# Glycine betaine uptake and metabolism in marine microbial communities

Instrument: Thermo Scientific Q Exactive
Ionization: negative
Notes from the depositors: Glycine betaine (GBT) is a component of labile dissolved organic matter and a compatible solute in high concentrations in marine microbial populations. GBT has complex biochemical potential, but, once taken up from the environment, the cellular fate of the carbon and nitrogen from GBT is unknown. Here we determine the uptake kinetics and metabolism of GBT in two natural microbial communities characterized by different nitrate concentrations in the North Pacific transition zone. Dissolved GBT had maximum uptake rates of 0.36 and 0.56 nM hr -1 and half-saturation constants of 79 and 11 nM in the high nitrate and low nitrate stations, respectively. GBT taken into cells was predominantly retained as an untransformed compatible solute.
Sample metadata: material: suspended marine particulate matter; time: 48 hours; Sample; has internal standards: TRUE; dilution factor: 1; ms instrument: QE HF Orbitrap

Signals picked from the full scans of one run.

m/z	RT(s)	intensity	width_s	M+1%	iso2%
61.998	544	9.0e4	6	-	-
60.978	544	8.9e4	14	-	-
66.009	545	1.1e5	12	-	-
179.860	545	7.9e4	26	-	-
177.077	545	6.0e4	20	-	-
152.995	545	5.0e4	7	-	-
111.926	545	5.0e4	32	-	-
159.067	546	1.6e5	9	-	-
187.062	546	6.6e4	13	-	-
348.870	546	5.9e4	14	-	-
286.912	546	4.5e4	7	-	-
259.936	547	4.8e4	22	-	-
286.880	547	4.4e4	4	-	-
137.035	548	7.4e4	14	-	-
102.055	548	4.7e4	16	-	-
311.169	548	4.1e4	7	-	-
93.019	550	5.2e4	9	-	-
208.061	550	4.8e4	15	-	-
61.001	551	4.0e5	12	-	-
144.056	551	8.5e4	7	-	-
80.024	551	5.3e4	8	-	-
133.040	551	5.0e4	13	-	-
104.024	551	3.8e4	8	-	-
128.009	551	3.6e4	9	-	-
270.111	552	1.2e5	16	-	-
61.006	552	9.4e4	20	-	-
211.038	552	4.8e4	8	-	-
130.956	552	3.4e4	8	-	-
60.869	555	2.8e5	17	-	-
61.027	555	1.1e5	15	-	-
164.034	555	5.2e4	9	-	-
91.965	555	5.1e4	14	-	-
89.968	555	1.7e5	22	-	-
412.147	555	1.1e5	7	-	-
127.075	555	9.7e4	12	-	-
171.066	556	3.0e5	18	-	-
303.980	556	7.3e4	24	-	-
246.982	556	6.7e4	24	-	-
311.169	556	5.3e4	8	-	-
164.838	556	5.0e4	8	-	-
299.985	557	6.0e4	8	-	-
354.986	557	4.6e4	6	-	-
250.049	557	4.3e4	8	-	-
129.055	557	4.2e4	10	-	-
113.923	557	3.6e4	7	-	-
90.008	558	1.4e5	12	-	-
128.900	558	1.1e5	41	-	-
116.024	558	9.5e4	11	-	-
250.976	558	6.9e4	17	-	-
462.989	558	6.2e4	13	-	-
140.975	559	3.6e5	19	-	-
195.976	559	3.4e5	21	-	-
131.035	559	2.9e5	6	-	-
87.971	559	2.5e5	21	-	-
193.979	559	2.4e5	22	-	-
197.973	559	1.9e5	17	-	-
144.969	559	1.3e5	22	-	-
301.983	559	1.1e5	15	-	-
123.948	559	1.0e5	17	-	-
125.945	559	9.2e4	22	-	-
172.007	559	7.6e4	14	-	-
108.901	559	3.6e4	11	-	-
162.078	559	3.3e4	6	-	-
108.919	560	7.2e4	20	-	-
328.484	560	6.2e4	9	-	-
124.121	560	5.9e4	18	-	-
106.922	560	5.7e4	18	-	-
142.972	561	3.2e5	19	-	-
112.998	561	2.8e5	73	-	-
60.982	561	2.7e5	6	-	-
356.983	561	5.8e4	11	-	-
464.986	561	5.3e4	7	-	-
460.993	561	4.8e4	11	-	-
330.481	561	4.8e4	6	-	-
110.925	562	2.8e5	50	-	-
74.939	562	2.3e5	25	-	-
112.922	563	2.5e5	43	-	-
187.097	563	2.0e5	15	-	-
126.902	563	1.7e5	40	-	-
112.984	563	1.5e5	41	-	-
96.008	563	5.8e4	22	-	-
244.083	564	7.2e5	12	-	-
125.034	564	8.7e4	6	-	-
187.062	564	7.9e4	6	-	-
239.106	564	5.9e4	33	-	-
195.044	564	5.7e4	12	-	-
123.008	564	4.4e4	11	-	-
120.019	565	3.7e4	11	-	-
99.969	566	6.9e4	39	-	-
284.268	566	5.9e4	15	-	-
60.957	567	1.2e5	7	-	-
286.880	567	6.0e4	15	-	-
245.086	568	1.1e5	11	-	-
93.008	568	1.0e5	13	-	-
189.077	568	1.0e5	6	-	-
167.012	569	5.1e5	8	-	-
146.866	569	4.4e5	19	-	-
144.869	569	4.4e5	19	-	-
148.863	569	1.6e5	12	-	-
268.801	569	1.2e5	7	-	-
99.008	569	5.9e4	10	-	-
60.983	569	8.7e5	15	-	-
154.017	569	5.9e5	8	-	-
132.899	569	1.2e5	7	-	-
152.883	569	1.1e5	8	-	-
232.924	569	8.3e4	5	-	-
173.046	569	6.7e4	14	-	-
134.883	570	4.5e5	9	-	-
208.934	570	2.6e5	8	-	-
159.904	570	2.6e5	5	-	-
164.839	570	1.4e5	6	-	-
286.912	570	1.2e5	6	-	-
60.980	571	2.4e5	9	-	-
135.894	571	2.3e5	7	-	-
210.931	571	1.2e5	10	-	-
168.835	572	7.3e5	7	-	-
172.829	572	6.4e5	7	-	-
174.828	572	2.5e5	7	-	-
92.959	572	1.5e5	15	-	-
61.001	573	8.5e5	7	-	-
61.017	573	7.9e5	7	-	-
60.869	573	7.1e5	10	-	-
167.836	573	5.9e5	7	-	-
184.007	573	4.3e5	67	-	-
171.831	573	3.7e5	7	-	-
73.028	573	3.1e5	18	-	-
215.074	573	2.0e5	11	-	-
60.978	573	1.9e5	18	-	-
61.037	573	1.7e5	10	-	-
74.023	573	1.6e5	29	-	-
60.967	574	4.1e5	17	-	-
61.027	574	2.8e5	14	-	-
61.036	575	3.2e5	18	-	-
348.870	575	2.2e5	8	-	-
117.018	575	1.7e5	13	-	-
125.899	575	1.5e5	27	-	-
80.964	576	9.2e5	46	-	-
145.051	576	7.4e5	9	-	-
123.901	576	3.5e5	27	-	-
346.872	576	2.5e5	11	-	-
129.091	576	2.1e5	10	-	-
116.933	576	1.5e5	15	-	-
103.998	576	1.2e5	12	-	-
92.024	577	4.7e5	4	-	-
65.013	577	4.4e5	7	-	-
163.062	577	3.9e5	11	-	-
136.051	577	3.8e5	11	-	-
171.067	577	3.6e5	8	-	-
66.009	577	3.2e5	5	-	-
111.055	577	3.0e5	7	-	-
110.035	577	2.8e5	8	-	-
122.035	577	2.7e5	11	-	-
107.043	577	2.4e5	16	-	-
121.099	577	2.1e5	11	-	-
108.019	577	1.9e5	9	-	-
175.062	577	1.9e5	14	-	-
107.024	577	1.8e5	9	-	-
162.066	577	1.7e5	9	-	-
213.073	577	1.5e5	5	-	-
114.055	577	1.5e5	12	-	-
177.077	577	1.5e5	20	-	-
97.040	577	1.3e5	10	-	-
210.059	578	1.6e5	34	-	-
78.918	579	1.5e5	24	-	-
132.056	581	8.3e5	8	-	-
159.067	581	3.3e5	12	-	-
186.078	581	2.9e5	13	-	-
132.983	582	1.2e5	17	-	-
189.002	582	1.1e5	6	-	-
199.170	582	8.6e4	6	-	-
166.053	584	6.1e5	70	-	-
60.978	585	2.8e5	20	-	-
171.138	585	2.3e5	65	-	-
335.050	585	2.0e5	8	-	-
101.023	585	1.6e5	26	-	-
63.999	585	1.6e5	8	-	-
182.031	586	2.2e5	13	-	-
187.061	587	9.9e4	8	-	-
60.974	588	1.6e5	27	-	-
103.998	588	1.2e5	13	-	-
213.073	590	1.7e5	6	-	-
191.056	590	1.5e5	9	-	-
138.066	590	8.8e4	5	-	-
115.075	590	3.9e5	122	-	-
293.176	592	1.7e5	22	-	-
129.018	593	4.5e5	15	-	-
85.028	593	2.1e5	12	-	-
203.092	593	1.9e5	11	-	-
60.870	594	6.9e5	18	-	-
289.070	594	4.1e5	12	-	-
275.075	594	2.5e5	13	-	-
291.067	594	1.6e5	11	-	-
116.933	594	1.4e5	11	-	-
172.957	594	1.1e5	6	-	-
61.037	595	1.9e5	10	-	-
75.993	595	1.6e5	29	-	-
316.089	595	9.0e4	8	-	-
123.055	596	2.8e5	16	-	-
147.067	596	2.5e5	10	-	-
189.077	596	1.6e5	11	-	-
61.010	596	1.6e5	12	-	-
91.029	597	7.4e5	4	-	-
131.035	597	5.5e5	9	-	-
71.013	597	5.2e5	16	-	-
118.040	597	4.9e5	6	-	-
130.040	597	4.7e5	6	-	-
105.045	597	4.4e5	7	-	-
157.051	597	4.4e5	6	-	-
121.051	597	4.0e5	9	-	-
133.051	597	3.9e5	10	-	-
159.067	597	3.6e5	8	-	-
148.051	597	3.5e5	6	-	-
138.066	597	1.8e5	8	-	-
164.034	597	1.2e5	8	-	-
161.045	597	1.0e5	20	-	-
227.893	599	2.2e5	40	-	-
87.019	599	1.9e5	55	-	-
102.055	599	1.8e5	48	-	-
168.835	600	1.4e5	7	-	-
60.957	601	3.8e5	31	-	-
213.072	601	1.5e5	6	-	-
194.905	602	1.1e5	13	-	-
100.003	602	1.0e5	8	-	-
348.870	604	1.9e5	20	-	-
148.961	604	1.6e5	26	-	-
89.023	604	1.2e5	10	-	-
145.051	605	7.3e5	4	-	-
60.979	605	2.9e5	38	-	-
124.051	605	2.2e5	28	-	-
414.163	605	1.9e5	15	-	-
116.933	605	1.7e5	51	-	-
222.915	605	1.5e5	24	-	-
78.918	605	1.0e5	5	-	-
100.039	606	1.1e5	22	-	-
237.124	607	2.2e5	27	-	-
60.974	608	2.1e5	19	-	-
96.976	608	1.1e5	6	-	-
114.935	608	2.5e5	26	-	-
60.978	608	2.2e5	31	-	-
61.027	609	3.3e5	10	-	-
173.081	609	3.0e5	10	-	-
60.958	609	1.6e5	6	-	-
172.976	609	8.4e4	8	-	-
92.049	610	1.6e5	57	-	-
162.959	610	1.4e5	42	-	-
157.011	612	1.5e5	7	-	-
157.123	613	3.3e5	71	-	-
101.023	613	1.6e5	34	-	-
122.034	616	1.7e5	4	-	-
164.034	618	1.3e5	7	-	-
227.893	618	1.9e5	19	-	-
293.176	618	1.6e5	15	-	-
61.998	619	2.1e5	8	-	-
72.008	619	1.9e5	68	-	-
215.074	620	1.9e5	47	-	-
61.017	621	6.6e5	9	-	-
61.005	621	2.5e5	22	-	-
125.899	621	1.4e5	23	-	-
61.003	622	2.6e5	6	-	-
227.888	622	1.9e5	10	-	-
129.055	622	7.9e4	6	-	-
96.976	623	1.3e5	6	-	-
141.000	623	1.0e5	22	-	-
87.044	624	5.4e5	72	-	-
91.021	624	3.2e5	25	-	-
148.961	624	9.3e4	6	-	-
60.966	625	4.2e5	8	-	-
68.013	626	6.5e5	19	-	-
181.071	626	6.3e5	12	-	-
227.889	626	2.2e5	53	-	-
214.080	626	1.7e5	59	-	-
195.051	626	1.6e5	14	-	-
210.059	627	1.8e5	44	-	-
75.993	627	1.5e5	14	-	-
60.870	628	7.8e5	10	-	-
289.070	628	3.0e5	10	-	-
92.024	628	7.8e5	12	-	-
82.040	628	7.0e5	18	-	-
66.009	628	6.3e5	8	-	-
81.045	628	5.0e5	13	-	-
108.019	628	4.5e5	6	-	-
186.078	628	4.3e5	7	-	-
90.009	628	4.0e5	5	-	-
110.035	628	3.1e5	20	-	-
124.050	628	2.9e5	9	-	-
65.997	628	2.8e5	12	-	-
149.046	628	2.5e5	6	-	-
97.040	628	2.5e5	9	-	-
152.046	628	2.1e5	8	-	-
117.018	628	2.0e5	18	-	-
111.019	628	1.7e5	16	-	-
76.003	628	1.7e5	9	-	-
173.046	628	1.4e5	12	-	-
108.055	628	1.3e5	7	-	-
146.035	628	1.3e5	14	-	-
560.875	628	1.3e5	13	-	-
239.106	628	1.1e5	12	-	-
96.008	628	1.1e5	10	-	-
217.048	628	9.7e4	11	-	-
131.035	629	6.7e5	11	-	-
148.051	629	6.6e5	7	-	-
105.045	629	6.4e5	4	-	-
121.051	629	6.4e5	5	-	-
120.056	629	5.5e5	5	-	-
130.040	629	5.1e5	5	-	-
150.066	629	5.1e5	17	-	-
163.062	629	5.1e5	13	-	-
171.067	629	4.9e5	4	-	-
118.040	629	4.6e5	5	-	-
159.067	629	4.3e5	5	-	-
123.055	629	4.1e5	10	-	-
175.062	629	3.5e5	4	-	-
146.071	629	3.1e5	5	-	-
275.075	629	2.5e5	17	-	-
187.062	629	2.1e5	16	-	-
160.051	629	1.5e5	6	-	-
213.073	630	1.6e5	7	-	-
190.073	630	1.5e5	12	-	-
210.078	630	1.4e5	19	-	-
61.027	634	3.5e5	31	-	-
96.056	635	1.9e5	24	-	-
63.999	635	1.7e5	13	-	-
293.176	635	1.0e5	7	-	-
141.000	636	9.1e4	8	-	-
114.935	638	2.4e5	7	-	-
227.886	638	1.5e5	8	-	-
129.091	638	1.5e5	12	-	-
92.049	639	1.4e5	8	-	-
128.034	639	1.4e5	13	-	-
60.979	640	3.1e5	17	-	-
138.066	640	3.0e5	33	-	-
125.034	640	1.6e5	14	-	-
185.083	640	1.5e5	15	-	-
256.236	640	1.2e5	11	-	-
117.928	640	1.2e5	12	-	-
194.905	642	3.5e5	27	-	-
194.939	642	1.5e5	6	-	-
147.029	642	8.8e4	9	-	-
155.946	643	1.4e5	12	-	-
116.927	644	7.3e5	46	-	-
173.957	644	4.1e5	10	-	-
174.954	644	2.5e5	13	-	-
100.039	644	1.5e5	19	-	-
96.976	645	4.1e5	19	-	-
208.934	645	3.1e5	8	-	-
232.924	645	2.7e5	11	-	-
95.979	646	6.4e5	25	-	-
61.017	647	9.0e5	4	-	-
136.051	647	6.8e5	9	-	-
82.029	647	5.7e5	8	-	-
124.051	647	3.9e5	12	-	-
60.980	647	3.3e5	6	-	-
177.077	647	3.0e5	14	-	-
137.035	647	1.4e5	5	-	-
112.984	647	1.0e5	9	-	-
404.559	648	2.4e5	7	-	-
213.073	648	1.7e5	14	-	-
107.037	648	1.7e5	7	-	-
92.049	648	1.4e5	15	-	-
120.056	649	8.3e5	8	-	-
95.024	649	4.0e5	18	-	-
216.089	649	2.9e5	9	-	-
134.960	649	1.5e5	15	-	-
108.056	649	1.5e5	8	-	-
125.899	649	1.2e5	15	-	-
141.000	649	1.1e5	17	-	-
60.870	650	6.8e5	15	-	-
166.022	650	6.7e5	14	-	-
123.055	650	4.7e5	14	-	-
189.077	650	3.7e5	22	-	-
111.055	650	3.3e5	9	-	-
201.078	650	2.1e5	14	-	-
61.010	650	1.7e5	26	-	-
165.077	650	1.0e5	9	-	-
293.176	651	1.9e5	12	-	-
61.027	652	3.0e5	10	-	-
61.004	652	2.4e5	20	-	-
162.959	652	1.8e5	26	-	-
171.067	653	9.0e5	4	-	-
118.040	653	8.8e5	10	-	-
121.051	653	8.8e5	4	-	-
105.045	653	8.6e5	8	-	-
157.051	653	8.4e5	6	-	-
159.067	653	7.8e5	4	-	-
163.062	653	6.9e5	4	-	-
134.035	653	6.3e5	4	-	-
133.051	653	6.2e5	8	-	-
90.009	653	5.6e5	11	-	-
186.078	653	5.5e5	10	-	-
172.062	653	3.8e5	10	-	-
173.082	653	3.7e5	12	-	-
187.062	653	3.2e5	16	-	-
144.056	653	3.2e5	11	-	-
119.024	653	3.0e5	9	-	-
160.051	653	3.0e5	10	-	-
149.046	653	2.6e5	22	-	-
93.008	653	2.5e5	13	-	-
183.067	653	2.3e5	12	-	-
225.089	653	2.0e5	9	-	-
117.018	653	1.0e5	8	-	-
